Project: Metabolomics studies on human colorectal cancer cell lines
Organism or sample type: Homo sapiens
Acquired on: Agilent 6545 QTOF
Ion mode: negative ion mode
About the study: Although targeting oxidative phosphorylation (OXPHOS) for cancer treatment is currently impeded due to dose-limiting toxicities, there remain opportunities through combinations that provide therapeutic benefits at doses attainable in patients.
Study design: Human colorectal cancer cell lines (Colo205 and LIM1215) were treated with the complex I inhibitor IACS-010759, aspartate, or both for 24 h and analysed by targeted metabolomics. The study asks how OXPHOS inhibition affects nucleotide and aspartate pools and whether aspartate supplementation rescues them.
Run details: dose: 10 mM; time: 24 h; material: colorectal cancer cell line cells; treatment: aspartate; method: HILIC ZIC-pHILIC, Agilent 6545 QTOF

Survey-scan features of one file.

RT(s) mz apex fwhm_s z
569 250.976 2.2e3 10 -
570 138.001 2.2e3 9 -
571 560.899 7.6e3 30 -
571 104.011 3.9e3 147 -
572 103.999 8.0e3 68 -
572 233.039 3.0e3 93 -
573 220.127 2.1e3 8 -
573 171.013 2.4e3 55 -
575 247.458 3.1e3 7 -
575 120.053 6.1e3 5 -
577 331.001 2.6e3 18 -
577 323.101 2.0e3 12 -
577 436.110 3.1e3 10 -
579 302.084 2.2e3 18 -
579 494.995 2.8e3 8 -
580 603.987 3.0e3 5 -
580 304.064 2.0e3 8 -
581 352.097 9.2e3 7 -
581 120.053 5.6e3 8 -
583 302.065 4.5e3 14 -
583 84.021 3.1e3 47 -
583 262.988 2.1e3 60 -
583 326.031 3.6e3 53 -
583 380.904 2.3e3 154 -
584 84.963 7.8e3 22 -
584 344.063 2.1e3 32 -
585 164.002 7.3e3 28 -
585 373.084 3.3e3 45 -
585 1003.955 2.4e3 26 -
585 257.924 2.0e3 30 -
586 164.034 3.1e3 60 -
587 247.453 3.1e3 7 -
587 280.903 2.8e3 276 -
589 166.053 6.2e3 25 -
590 339.221 2.3e3 26 -
591 139.999 2.4e3 74 -
594 130.064 7.8e3 27 -
596 416.111 4.8e3 11 -
596 168.019 3.4e3 4 -
596 471.966 2.9e3 30 -
596 293.197 2.3e3 28 -
597 498.979 2.0e3 37 -
598 168.016 5.0e3 25 -
599 444.996 3.5e3 11 -
599 255.252 2.3e3 41 -
600 258.940 3.7e3 77 -
600 167.022 5.8e3 27 -
600 189.034 2.8e3 26 -
601 79.958 5.3e3 31 -
601 394.998 4.6e3 52 -
601 167.035 3.0e3 11 -
602 560.901 7.3e3 3 -
602 544.992 2.9e3 9 -
603 79.969 2.6e3 36 -
604 603.988 2.5e3 7 -
605 112.028 2.4e3 99 -
605 234.956 2.1e3 49 -
606 352.097 9.1e3 18 -
606 471.967 2.2e3 9 -
606 242.961 2.0e3 43 -
607 251.032 2.0e3 30 -
608 190.072 4.9e3 27 -
608 494.995 3.4e3 5 -
608 167.036 2.6e3 16 -
609 189.034 2.7e3 8 -
610 562.901 3.7e3 9 -
611 416.111 4.1e3 22 -
611 594.989 2.2e3 5 -
611 181.067 5.6e3 25 -
612 92.026 2.1e3 11 -
613 444.996 3.2e3 5 -
613 227.092 2.6e3 34 -
614 189.032 2.9e3 13 -
615 190.089 2.5e3 32 -
615 196.045 3.5e3 20 -
617 120.053 4.7e3 13 -
617 544.993 2.5e3 9 -
617 255.252 2.4e3 37 -
618 342.025 4.0e3 84 -
618 339.221 2.4e3 49 -
618 147.065 2.3e3 32 -
619 195.005 2.2e3 113 -
619 353.101 2.7e3 42 -
620 250.976 2.1e3 33 -
621 138.000 2.0e3 9 -
621 196.028 5.7e3 24 -
621 436.110 3.2e3 5 -
623 526.039 2.1e3 50 -
624 418.098 4.1e3 9 -
626 594.988 2.3e3 9 -
627 297.173 2.1e3 60 -
627 166.070 3.0e3 24 -
627 326.051 2.1e3 11 -
628 258.940 3.4e3 142 -
628 419.079 1.9e3 67 -
629 326.036 2.6e3 4 -
629 471.966 2.0e3 25 -
629 494.993 3.4e3 23 -
629 247.451 3.0e3 7 -
629 141.924 2.4e3 40 -
631 173.093 3.1e3 27 -
631 436.111 3.1e3 5 -
631 120.053 5.6e3 8 -
632 344.062 1.9e3 24 -
633 358.879 2.1e3 147 -
634 189.034 3.2e3 13 -
634 438.965 2.1e3 229 -
636 560.900 7.2e3 16 -
636 295.003 2.1e3 15 -
637 352.098 8.6e3 15 -
638 112.028 2.3e3 14 -
638 339.199 4.7e3 56 -
638 262.988 2.0e3 45 -
639 138.001 2.7e3 22 -
639 154.053 2.0e3 18 -
640 111.019 4.3e3 28 -
640 436.110 2.6e3 4 -
640 411.089 2.6e3 84 -
641 265.148 2.2e3 64 -
642 120.053 4.9e3 12 -
642 353.101 2.6e3 20 -
642 111.033 2.1e3 14 -
642 440.870 1.9e3 109 -
644 344.041 3.4e3 87 -
644 444.996 3.6e3 4 -
644 189.033 3.0e3 7 -
645 239.160 3.1e3 4 -
645 344.095 2.1e3 11 -
646 416.112 4.4e3 26 -
646 544.991 2.7e3 4 -
646 173.958 2.3e3 51 -
647 488.962 2.2e3 185 -
647 306.077 2.0e3 7 -
648 344.097 3.3e3 23 -
648 74.036 2.2e3 27 -
649 331.001 3.0e3 113 -
649 306.057 2.6e3 22 -
650 352.097 7.7e3 7 -
650 98.025 3.4e3 18 -
650 116.048 2.8e3 24 -
651 116.035 6.0e3 24 -
652 74.025 3.7e3 32 -
652 95.992 2.2e3 29 -
653 293.197 2.4e3 65 -
655 418.099 4.6e3 6 -
655 250.977 2.0e3 18 -
656 189.038 2.7e3 11 -
656 436.111 2.2e3 5 -
657 120.053 5.1e3 5 -
657 189.032 2.4e3 6 -
658 186.062 6.0e3 14 -
658 115.021 5.0e3 20 -
658 338.058 4.9e3 25 -
658 270.995 3.2e3 18 -
659 288.986 4.0e3 24 -
659 192.999 3.0e3 22 -
659 603.988 2.6e3 7 -
659 135.031 8.3e3 20 -
659 344.999 4.2e3 179 -
659 108.020 2.6e3 34 -
659 191.017 2.4e3 209 -
659 114.024 2.0e3 18 -
659 248.054 2.0e3 8 -
660 135.045 4.2e3 19 -
660 204.082 2.5e3 24 -
660 103.055 2.1e3 17 -
660 445.981 1.9e3 16 -
661 338.037 9.2e3 28 1
661 281.003 3.9e3 119 -
661 147.045 6.7e3 21 -
661 115.035 2.9e3 24 -
662 165.090 7.8e3 24 -
663 238.127 3.4e3 159 -
663 351.154 6.0e3 22 -
663 270.976 5.8e3 26 -
663 204.064 4.9e3 27 -
664 373.083 3.0e3 139 -
665 352.133 3.6e3 22 -
665 147.060 3.3e3 24 -
665 154.053 2.4e3 56 -
665 418.099 4.2e3 8 -
666 223.039 2.2e3 24 -
667 189.094 2.0e3 18 -
667 435.106 7.4e3 4 1
667 444.996 3.3e3 10 -
669 436.087 3.8e3 53 -
669 326.051 2.1e3 37 -
669 235.025 2.0e3 4 -
669 146.061 4.3e3 20 -
670 189.037 2.6e3 5 -
671 92.026 2.0e3 52 -
671 120.053 5.0e3 5 -
671 189.076 3.5e3 22 -
672 311.188 3.2e3 44 -
672 430.973 2.4e3 183 -
672 102.056 2.1e3 49 -
673 138.001 2.6e3 30 -
673 416.112 3.3e3 33 -
674 352.097 7.3e3 17 1
675 494.993 3.2e3 8 -
